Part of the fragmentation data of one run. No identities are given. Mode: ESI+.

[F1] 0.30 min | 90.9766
90.977 50
88.023 34
81.033 33
79.018 100

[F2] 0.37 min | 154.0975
154.098 100
137.107 11
137.071 16
136.087 10
136.076 8
111.092 12
109.076 27
97.076 13
95.060 8
84.081 10

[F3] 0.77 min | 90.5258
88.023 34
79.018 100

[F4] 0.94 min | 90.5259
88.023 44
79.018 100

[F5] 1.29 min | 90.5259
88.023 37
79.018 100

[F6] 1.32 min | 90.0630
90.063 22
88.023 49
87.004 11
79.018 100

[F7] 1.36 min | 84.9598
85.084 8
85.076 27
85.065 4
85.048 11
85.040 19
85.029 8
84.960 100

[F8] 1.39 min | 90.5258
88.023 42
79.018 100

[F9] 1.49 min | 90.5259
88.023 47
79.018 100

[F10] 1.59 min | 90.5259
88.023 35
79.018 100

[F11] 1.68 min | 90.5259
88.023 41
79.018 100

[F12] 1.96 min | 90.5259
88.023 37
79.520 6
79.018 100
76.515 13

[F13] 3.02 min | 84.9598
85.076 40
85.065 18
85.048 6
85.040 33
85.028 6
84.960 100

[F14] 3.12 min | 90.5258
88.023 56
79.018 100

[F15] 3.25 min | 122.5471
88.023 40
79.018 100

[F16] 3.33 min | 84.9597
85.084 3
85.076 22
85.065 3
85.048 5
85.040 21
85.028 8
84.960 100

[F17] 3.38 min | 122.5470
88.023 41
79.018 100

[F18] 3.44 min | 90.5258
88.023 40
86.985 9
85.018 7
79.018 100

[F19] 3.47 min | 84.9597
85.084 5
85.076 28
85.065 4
85.048 3
85.040 22
85.029 4
84.960 100

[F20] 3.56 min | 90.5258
88.023 42
85.046 11
79.018 100

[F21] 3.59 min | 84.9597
85.076 39
85.065 6
85.040 31
85.028 5
84.960 100

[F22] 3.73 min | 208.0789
208.079 86
162.007 5
143.997 50
125.986 18
120.981 13
120.081 23
102.970 24
84.960 100

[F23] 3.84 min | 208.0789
208.079 100
193.056 3
166.032 3
162.007 2
143.997 17
125.986 6
120.981 4
120.081 5
102.970 8
84.960 36

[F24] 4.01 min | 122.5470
95.049 4
88.023 40
79.018 100

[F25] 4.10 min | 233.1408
233.141 35
174.128 100
173.116 8

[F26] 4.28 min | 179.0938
179.094 36
164.071 7
151.063 100
150.055 8
134.060 84
107.073 7

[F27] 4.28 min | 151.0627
151.063 17
134.060 5
113.964 7
109.065 100
87.004 11

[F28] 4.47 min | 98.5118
96.009 5
90.948 18
87.004 100
81.045 6
77.999 6

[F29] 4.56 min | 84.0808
84.081 36
84.045 100

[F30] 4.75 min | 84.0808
84.081 43
84.056 13
84.045 100

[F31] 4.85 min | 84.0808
84.081 47
84.045 100

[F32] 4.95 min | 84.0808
84.081 100
75.952 3

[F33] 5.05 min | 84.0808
84.081 59
84.045 100

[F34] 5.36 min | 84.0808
84.081 51
84.056 13
84.044 100

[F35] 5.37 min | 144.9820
144.982 8
121.966 100
103.956 14
100.112 16

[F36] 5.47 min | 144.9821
144.982 7
121.966 100
103.956 15
100.112 19

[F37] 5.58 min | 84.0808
84.081 48
84.056 15
84.045 100

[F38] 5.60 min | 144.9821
144.982 7
121.966 100
103.956 14
100.112 13

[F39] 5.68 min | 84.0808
84.081 67
84.056 14
84.045 100

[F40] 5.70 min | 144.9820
144.982 8
121.966 100
103.956 14
100.112 12

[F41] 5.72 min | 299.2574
299.261 61
263.237 32
245.227 31
111.117 46
109.101 44
99.080 54
97.101 100
95.086 73
83.086 85
81.070 55

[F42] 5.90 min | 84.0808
84.081 100
75.920 3

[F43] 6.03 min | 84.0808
84.081 92
84.064 16
84.056 29
84.044 100

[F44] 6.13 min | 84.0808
84.081 73
84.056 20
84.045 100

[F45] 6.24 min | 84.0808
84.081 67
84.064 17
84.056 33
84.045 100

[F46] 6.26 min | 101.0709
101.071 100
84.017 3

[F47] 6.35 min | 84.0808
84.081 100
78.958 3

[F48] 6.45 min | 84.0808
84.081 100
84.064 16
84.056 36
84.045 94

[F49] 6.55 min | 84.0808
84.081 93
84.064 19
84.056 27
84.045 100

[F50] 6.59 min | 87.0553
87.055 100
76.360 2

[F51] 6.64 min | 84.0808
84.081 100
84.064 18
84.056 40
84.045 74

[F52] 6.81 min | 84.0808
84.081 100
84.064 20
84.056 40
84.045 69

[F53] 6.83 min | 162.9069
162.907 8
107.085 14
105.034 100
77.059 5

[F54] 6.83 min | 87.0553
87.055 100
78.901 2

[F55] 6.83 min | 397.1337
397.134 100
270.034 4
106.073 53
105.070 87

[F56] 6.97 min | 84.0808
84.081 100
84.064 21
84.056 40
84.045 51

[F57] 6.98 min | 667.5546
447.347 14
146.126 28
145.122 100
107.002 4

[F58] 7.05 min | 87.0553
87.100 3
87.092 12
87.063 18
87.055 100

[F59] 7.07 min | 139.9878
139.988 9
116.972 100
98.961 9
98.071 4
98.060 4

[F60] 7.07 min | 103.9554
87.044 24
86.060 100
80.967 12

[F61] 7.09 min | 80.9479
80.948 100
79.054 8

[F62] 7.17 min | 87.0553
87.055 100
78.628 1

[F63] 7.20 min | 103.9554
86.097 26
86.060 100
77.018 18

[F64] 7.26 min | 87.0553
87.055 100
80.081 2

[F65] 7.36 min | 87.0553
87.100 4
87.092 14
87.055 100

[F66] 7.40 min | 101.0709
101.071 100
84.045 5

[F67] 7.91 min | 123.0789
123.080 20
82.053 100

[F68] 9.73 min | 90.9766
89.002 16
88.004 100
84.946 7

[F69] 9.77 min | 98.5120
90.948 16
87.004 100
81.045 9
77.999 14

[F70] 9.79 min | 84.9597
85.076 29
85.047 8
85.040 29
85.029 4
84.960 100

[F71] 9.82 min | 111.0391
99.014 5
97.010 41
88.004 100
87.004 38
79.018 9

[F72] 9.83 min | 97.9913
96.009 8
90.948 31
87.004 100
86.006 5
77.999 11

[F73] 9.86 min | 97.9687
96.009 7
90.948 38
87.004 100
86.007 12
77.999 11

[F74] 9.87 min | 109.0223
95.012 9
88.952 4
86.006 100
77.001 11

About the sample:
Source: Homo sapiens
Instrument: Q Exactive
Preparation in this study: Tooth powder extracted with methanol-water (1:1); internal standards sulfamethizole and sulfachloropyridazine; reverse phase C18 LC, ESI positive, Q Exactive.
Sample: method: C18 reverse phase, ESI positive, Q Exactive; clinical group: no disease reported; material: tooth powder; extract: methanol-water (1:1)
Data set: phase2 1000 teeth
MassIVE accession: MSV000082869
